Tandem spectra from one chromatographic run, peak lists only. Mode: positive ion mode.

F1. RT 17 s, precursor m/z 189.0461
101.019:100 119.029:57 83.009:40 129.014:30 147.025:23 137.040:21 111.014:16 85.025:14 103.017:12 102.020:9 100.075:8 121.027:7 120.031:7 85.007:5 72.081:5 143.041:5 165.035:5 100.036:5 84.081:4 131.012:3 84.010:3 130.015:3 161.051:3 139.039:3 138.042:3 118.045:3 148.026:2 98.987:2 113.012:2 65.983:2 112.014:2 86.994:2 149.022:2 68.984:2 144.112:2 126.015:1

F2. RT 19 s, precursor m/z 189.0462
101.019:100 119.031:59 83.009:46 129.014:22 137.040:21 147.025:21 111.015:20 84.081:15 102.020:13 85.024:12 121.028:11 103.017:10 100.035:10 120.033:7 85.008:6 84.044:6 98.987:5 126.014:5 84.010:5 70.067:4 130.013:4 148.024:4 113.012:4 143.039:4 130.050:4 139.040:3 96.044:3 128.068:3 85.064:3 138.040:3 165.035:3 144.025:3 86.058:3 131.005:2 84.961:2 163.049:2

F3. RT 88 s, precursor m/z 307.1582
162.054:100 242.012:54 137.107:23 110.070:15 100.077:12 163.058:12 221.161:11 264.206:11 158.102:9 156.076:8 104.056:6 138.052:5 251.123:5 170.083:5 266.188:5 161.047:5 144.043:5 138.109:5 151.038:5 130.049:4 214.071:4 249.098:4 137.062:4 72.080:4 123.041:4 222.194:4 267.110:4 262.189:4 148.038:4 208.055:4 220.178:3 121.028:3 205.171:3 124.042:3 129.032:3 129.103:3

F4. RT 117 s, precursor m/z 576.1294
236.022:100 254.032:95 218.012:91 397.069:78 415.080:69 192.032:53 174.022:46 210.043:39 327.102:29 398.074:24 345.113:20 309.091:18 272.043:17 105.032:14 228.054:12 353.081:12 371.092:11 416.085:10 219.014:10 237.025:10 255.036:7 180.064:6 193.036:6 358.058:5 399.082:4 395.093:4 340.050:4 219.059:4 328.106:4 224.028:4 211.045:4 453.038:3 471.038:3 175.026:3 417.087:3 435.014:3

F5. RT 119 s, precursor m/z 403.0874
224.029:100 105.033:58 224.089:48 162.054:47 295.102:17 147.044:11 208.064:10 190.052:10 225.033:10 230.041:9 296.102:7 339.096:7 129.102:6 106.036:6 163.058:6 110.071:6 344.066:6 196.025:5 210.040:5 326.059:5 400.265:5 282.072:5 300.084:5 223.099:5 214.034:5 134.060:5 141.018:4 236.023:4 222.070:4 384.081:4 180.036:4 138.090:4

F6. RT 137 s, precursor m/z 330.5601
162.054:100 246.007:22 282.028:20 264.017:20 202.017:19 163.057:10 220.028:9 144.044:8 190.049:6 238.037:5 208.059:5 174.022:5 218.012:5 184.006:4 200.001:4 206.011:4 224.022:4 254.032:3 236.024:3 148.038:3 210.044:3 192.034:3 84.081:3 256.047:3 247.010:3 283.031:3 268.190:2 265.020:2 116.049:2 234.006:2 130.087:2 300.038:2 252.019:1 134.058:1 203.021:1 239.040:1

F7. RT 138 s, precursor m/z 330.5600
162.054:100 246.006:20 264.017:19 282.028:17 202.017:13 220.027:9 163.058:9 238.038:7 144.044:6 200.002:5 206.012:5 134.059:5 256.047:4 190.048:4 268.189:4 174.023:4 208.059:4 192.032:4 218.012:4 210.042:3 236.021:3 254.033:3 224.023:3 84.081:2 130.086:2 116.050:2 283.029:2 265.019:2 247.010:2 184.007:2 148.039:2 300.039:2 203.022:2 228.054:1 234.005:1 215.994:1

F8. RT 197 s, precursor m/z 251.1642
161.107:100 235.106:94 147.090:76 207.113:76 130.065:26 105.071:22 165.102:22 189.102:21 79.053:20 145.099:19 217.097:17 162.114:17 93.070:16 175.110:15 133.100:15 119.085:13 117.071:12 84.078:12 131.085:12 129.102:12 193.099:11 236.108:10 163.114:9 215.032:8 91.052:8 150.092:8 149.061:8 133.072:8 81.070:8 191.033:8 107.085:8 121.081:7 95.085:7 110.072:7 103.055:7 208.114:7

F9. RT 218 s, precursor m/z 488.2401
166.049:100 138.055:21 488.239:20 122.060:15 295.165:13 167.053:10 126.055:8 120.080:7 108.044:7 170.118:7 148.039:4 341.171:3 86.096:3 166.085:3 251.140:2 296.169:2 102.056:2 139.058:2 109.052:2 145.060:2 120.044:2 124.039:2 210.075:1 185.164:1 171.118:1 123.063:1 297.149:1 129.103:1 116.071:1 259.145:1 213.160:1

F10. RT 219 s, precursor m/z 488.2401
166.049:100 138.055:17 488.242:16 122.059:13 120.081:12 331.080:11 126.055:11 295.166:10 167.052:8 86.097:7 129.102:7 108.045:6 170.116:6 181.097:6 341.172:5 110.071:5 102.055:4 166.086:4 200.141:4 70.066:3 243.135:3 139.059:3 148.038:3 136.076:3 242.148:3 197.129:3 84.081:3 486.256:3 171.115:2 217.085:2 199.142:2 146.059:2 279.171:2 251.141:2 215.139:2 199.182:2

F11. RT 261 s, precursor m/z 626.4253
623.034:100 624.037:26 541.010:11 626.425:10 327.168:9 466.234:6 467.242:5 622.029:5 559.022:4 216.134:3 478.993:3 180.102:3 298.215:3 185.127:3 227.174:2 468.245:2 608.413:2 540.010:2 477.988:2 455.988:2 206.119:2 591.322:2 331.954:2 542.007:2 477.003:2 609.416:2 513.337:2 329.218:2 199.177:2 394.974:2 115.088:2 120.081:2 400.259:2 458.982:2 353.958:1 482.242:1

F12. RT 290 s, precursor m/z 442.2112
177.054:100 145.028:46 137.059:37 351.087:29 180.103:28 325.108:12 319.066:11 440.196:9 352.092:9 149.059:8 308.069:8 307.092:8 123.042:8 178.058:8 149.098:8 117.034:7 323.096:7 119.086:7 159.116:6 439.184:6 98.060:6 237.111:6 197.134:6 146.030:6 138.091:5 181.102:5 265.092:5 267.163:5 179.070:5 107.088:5 109.101:5 440.282:4 177.089:4 161.061:4 292.076:4 350.100:4

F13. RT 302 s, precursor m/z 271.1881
271.188:100 135.081:12 105.072:9 81.071:7 93.071:6 121.103:6 109.067:5

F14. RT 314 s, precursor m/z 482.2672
335.191:100 317.180:62 176.107:41 353.201:37 289.191:34 188.144:18 336.196:18 158.096:14 318.183:10 162.112:10 279.171:8 160.076:7 169.134:7 245.166:6 354.207:6 290.195:6 120.081:5 177.110:5 86.095:5 203.118:3 132.080:3 337.199:3 209.077:3 480.316:3 295.150:3 189.144:3 123.040:3 355.202:3 237.108:3 246.169:3 160.112:2 445.268:2 124.113:2 467.250:2 121.100:2 381.216:2

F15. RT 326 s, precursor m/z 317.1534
180.103:100 204.034:25 206.049:23 222.044:21 224.060:19 240.054:14 242.069:12 138.092:10 120.081:10 124.076:9 255.210:8 121.092:8 181.106:7 178.052:5 166.086:5 133.101:5 162.091:4 147.119:4 207.053:4 160.044:3 199.145:3 91.054:3 109.102:3 135.104:3 205.037:3 105.069:3 159.117:3 241.200:3 157.103:3 194.050:3 123.079:3 258.064:3 171.115:2 273.228:2 148.010:2 173.131:2

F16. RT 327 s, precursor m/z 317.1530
180.102:100 222.044:32 206.049:22 204.034:18 124.076:12 240.055:12 224.058:8 120.081:7 181.104:7 138.091:6 242.068:5 166.087:4 162.093:4 121.089:4 223.052:4 93.071:4 161.128:3 241.056:3 192.035:3 147.117:3 258.066:3 123.082:3 210.043:3 157.102:3 236.061:3 159.117:3 145.101:3 199.148:3 261.152:2 154.069:2 96.082:2 148.072:2 143.084:2 123.044:2 123.117:2 225.064:2

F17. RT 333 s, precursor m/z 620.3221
230.043:100 540.009:86 620.322:67 477.992:34 558.021:27 475.997:19 393.974:17 455.989:16 231.046:14 413.980:12 413.268:12 541.013:11 415.974:10 331.956:10 289.944:6 351.963:6 290.928:5 457.985:4 478.992:4 395.970:4 373.964:4 125.992:4 353.956:4 291.940:3 411.985:3 269.937:3 559.019:3 414.275:3 352.946:3 309.952:3 602.029:3 287.949:3 333.954:3 329.959:3 168.002:2 315.168:2

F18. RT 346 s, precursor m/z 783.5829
373.275:100 355.265:83 309.259:53 391.286:36 374.278:27 356.268:21 337.254:21 310.263:13 357.279:10 392.290:10 315.231:8 338.258:5 333.241:5 375.282:4 327.273:3 145.102:3 413.268:3 293.248:3 245.154:2 358.283:2 319.243:2 215.180:2 339.267:2 163.149:2 247.171:2 259.169:2 255.176:2 311.267:1 393.292:1 414.269:1 147.118:1 201.164:1 161.133:1 389.232:1 193.123:1 149.133:1

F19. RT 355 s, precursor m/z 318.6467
246.009:100 264.020:94 282.030:89 202.019:68 194.081:44 220.028:31 238.039:22 174.023:22 147.116:20 200.001:19 159.117:16 107.085:15 256.052:14 119.086:14 184.006:14 177.053:13 283.035:12 105.072:12 239.181:12 206.014:11 145.102:11 210.045:11 227.180:11 157.102:11 213.165:10 192.033:10 236.022:9 300.040:9 247.013:9 265.022:9 123.043:9 254.036:9 161.133:8 218.012:8 211.150:8 81.071:8

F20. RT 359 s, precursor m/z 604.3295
214.048:100 604.330:79 230.043:52 413.268:13 299.259:10 602.310:8 215.049:7 123.040:6 355.268:6 356.268:5 602.446:5 181.084:5 522.381:4 329.160:4 231.050:4 255.121:4 137.055:4 197.081:4 110.073:4 152.073:4 121.060:3 300.258:3 195.099:3 140.068:3 601.336:3 523.385:3 190.047:3 223.092:3 193.083:3 518.283:3 297.135:3 232.050:3 109.065:3 188.093:3 293.133:3 586.448:3

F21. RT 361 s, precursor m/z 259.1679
245.052:100 216.047:20 230.027:19 203.041:17 246.056:17 175.045:13 200.070:9 247.051:9 130.066:8 247.011:7 217.054:7 158.059:5 184.075:5 204.040:4 212.071:4 170.060:4 121.102:4 159.069:3 136.930:3 214.031:3 119.088:3 79.052:3

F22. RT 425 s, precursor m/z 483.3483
483.348:100 481.336:17 341.305:15 209.080:10 149.096:10 123.044:9 317.247:6 293.141:5 307.157:5 177.090:5 159.117:5 197.077:5 251.123:4 137.059:4 181.082:4 310.311:4 165.092:4 195.101:4 164.081:3 463.280:3 178.093:3 318.252:3 253.157:3 277.171:3 109.102:3 237.116:3 294.134:3 163.076:3 135.079:3 193.085:3 179.070:3

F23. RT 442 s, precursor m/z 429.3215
165.091:100 429.321:86 311.296:20 166.095:12 137.095:9 209.079:6 312.292:5 163.076:5 205.125:4 179.108:4 215.180:4 135.117:3 95.087:3 197.080:3 223.094:3 152.079:3 109.098:3 181.082:2 255.119:2 239.091:2 283.120:2 123.043:2 175.110:2 90.975:2 158.964:2 221.115:2 427.361:2 171.123:2

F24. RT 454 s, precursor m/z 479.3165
479.313:100 395.261:12 255.125:9 123.041:9 327.196:8 193.083:8 477.240:7 477.354:7 181.083:6 162.021:5 197.078:5 164.080:5 295.152:4 476.300:4 179.068:4 187.036:4 237.151:4 291.158:4 177.089:4 396.266:3 237.109:3 83.088:3

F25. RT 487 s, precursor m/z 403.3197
403.320:100 123.042:25 197.076:12 181.085:10 183.062:8 271.122:8 203.071:7 259.130:7 277.144:7 109.068:6

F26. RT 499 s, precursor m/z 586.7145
586.715:100 181.082:32 211.094:28 137.058:26 197.081:24 123.042:23 209.076:21 193.085:20 255.123:16 195.099:15 325.165:15 251.126:14 267.120:13 383.206:12 329.159:12 235.129:11 193.121:11 165.085:10 253.101:10 281.140:10 311.155:9 323.149:9 239.126:9 251.088:9 341.159:9 269.136:9 584.371:8 584.286:8 277.139:8 327.178:8 351.169:8 223.093:7 163.073:7 297.163:7 265.133:7 249.115:7

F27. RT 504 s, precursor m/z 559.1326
559.131:100 557.362:53 237.109:14 209.078:12 557.424:11 557.292:10 123.042:8 181.087:8 235.130:8 255.120:8 195.100:7 311.153:7 295.148:6 329.156:6 197.076:6 297.163:6 121.062:6 177.089:6 179.102:5 221.111:5 325.161:5 355.072:4 253.143:4 184.886:4 293.137:4 227.035:4 287.010:4 427.194:4 293.171:4 501.391:4 198.082:4 253.105:4

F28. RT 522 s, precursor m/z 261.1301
261.131:100 217.104:68 226.951:61 253.105:40 158.963:29 251.124:26

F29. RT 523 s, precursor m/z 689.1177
689.116:100 686.431:2 687.456:2 123.042:2 355.259:2 686.692:2 687.262:1 329.153:1 385.181:1 255.119:1 653.413:1 197.078:1 223.095:1 89.059:1 195.102:1 133.085:1 685.836:1 686.095:1 211.094:1 686.200:1 181.081:1 313.162:1 351.177:1 193.087:1 279.235:1 175.131:1 177.113:1 137.062:1 683.865:1 677.232:1 671.680:1 305.249:1 305.153:1 253.141:1 577.365:1 197.117:1

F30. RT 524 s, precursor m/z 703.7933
703.791:100 123.041:4 700.481:3 701.486:2 329.155:2 701.443:2 226.953:2 327.147:2 694.598:2 433.260:2 158.963:1 197.078:1 89.059:1 255.120:1 349.200:1 237.112:1 137.057:1 688.435:1 701.950:1 269.140:1 431.266:1 700.979:1 177.109:1 701.353:1 267.123:1

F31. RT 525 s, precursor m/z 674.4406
674.439:100 200.951:4 671.427:3 123.042:2 133.085:2 193.082:2 670.957:2 672.423:2 253.104:2 671.930:2 137.058:2 197.079:2 163.073:2 311.145:1 672.487:1 195.102:1 237.109:1 672.930:1 672.180:1 179.067:1 349.196:1 181.082:1 209.076:1 671.685:1 213.110:1 440.265:1 672.764:1 179.102:1 252.873:1 319.193:1 393.217:1 223.093:1 671.756:1

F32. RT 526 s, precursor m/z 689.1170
689.115:100 686.436:6 123.042:5 685.943:5 686.188:3 137.056:3 329.155:3 687.486:3 195.097:2 687.365:2 133.084:2 687.275:2 181.085:2 147.109:2 179.069:2 687.448:2 237.107:2 685.435:2 385.178:2 144.076:2 687.207:2 197.075:1 686.355:1 433.276:1 449.274:1 271.115:1 685.645:1 182.087:1 183.063:1 213.110:1 109.067:1 671.670:1 679.733:1

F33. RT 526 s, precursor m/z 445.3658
445.365:100 443.345:11 123.040:9 137.059:8 307.142:6 443.221:6 195.097:5 184.890:5 209.076:5 329.155:4 197.078:4 163.071:4 443.258:4 443.299:4 255.119:4 183.060:4 181.082:4 179.108:4 223.094:3 237.109:3

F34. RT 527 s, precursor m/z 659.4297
659.429:100 197.078:3 123.041:3 656.734:3 181.083:3 657.422:2 252.875:2 133.085:2 656.430:2 237.107:2 255.119:2 657.510:2 253.141:2 115.075:2 179.068:2 657.083:2 657.373:2 657.747:2 267.123:1 253.100:1 103.074:1 140.069:1 657.313:1 195.097:1 319.174:1 251.088:1

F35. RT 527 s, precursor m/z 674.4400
674.439:100 200.953:8 123.042:5 671.424:5 672.426:3 672.929:3 670.949:3 671.473:2 209.078:2 181.083:2 195.102:2 671.031:2 133.083:2 672.667:2 223.099:2 671.934:2 197.076:2 345.151:2 89.062:2 336.926:2 329.160:2 255.120:2 271.120:1 659.758:1 295.153:1 325.158:1 179.067:1 253.111:1 277.173:1 191.071:1 393.219:1 519.318:1 672.369:1 358.216:1 353.190:1

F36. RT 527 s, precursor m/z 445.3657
445.363:100 123.041:11 443.349:9 255.119:7 193.086:7 443.219:6 184.891:6 181.081:5 137.056:5 209.071:5 237.112:5 235.131:4 443.315:4 183.065:4 179.103:4 283.120:4 361.270:3

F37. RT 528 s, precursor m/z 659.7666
659.763:100 181.083:3 209.079:3 657.424:3 197.078:2 237.110:2 311.146:2 87.045:2 307.149:2 137.056:2 177.112:2 657.507:2 656.415:2 123.042:2 309.170:2 163.073:2 255.121:2 179.068:2 320.867:2 193.081:1 319.187:1 329.166:1 345.150:1 211.099:1 289.178:1 175.033:1 369.183:1 657.911:1

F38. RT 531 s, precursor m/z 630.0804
630.078:100 123.041:8 331.102:6 137.058:5 628.399:4 237.109:4 179.067:4 195.100:3 253.138:3 133.086:3 163.076:3 627.382:3 627.727:3 226.953:3 197.079:3 329.155:3 235.129:3 269.131:2 209.078:2 627.469:2 181.085:2 627.324:2 327.142:2 297.129:2 341.156:2 615.401:2 193.083:2 267.122:2 295.149:2 628.342:2 253.105:2 255.118:2 437.238:2 311.144:2 586.444:2

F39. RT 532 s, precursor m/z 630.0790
630.078:100 628.401:13 123.040:6 627.394:5 197.077:4 137.057:4 628.154:4 627.647:4 313.162:4 331.106:4 329.153:3 195.100:3 255.120:3 253.105:3 295.149:3 179.071:3 311.150:2 226.952:2 343.098:2 181.085:2 627.452:2 309.168:2 211.091:2 251.125:2 323.145:2 177.088:2 239.088:2 279.118:2 209.078:2 297.129:2 627.496:2

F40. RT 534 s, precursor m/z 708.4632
708.462:100 133.086:2 706.445:2 200.950:2 181.083:2 706.112:1 329.156:1 195.099:1 193.083:1 89.060:1 137.054:1 705.786:1 705.831:1 697.429:1 699.835:1 309.167:1 706.957:1 123.041:1 702.307:1 237.105:1 407.231:1 197.078:1 253.103:1 103.076:1 211.090:1 705.482:1 393.195:1 706.052:1 705.645:1

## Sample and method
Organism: Mus musculus
MS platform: maXis
Preparation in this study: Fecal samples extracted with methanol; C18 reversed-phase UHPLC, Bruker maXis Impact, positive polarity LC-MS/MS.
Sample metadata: extract: methanol; method: C18 RP-UHPLC, positive mode, maXis Impact; material: feces
Title: SEED Mouse Fecal
Keywords: mouse, fecal, SEED
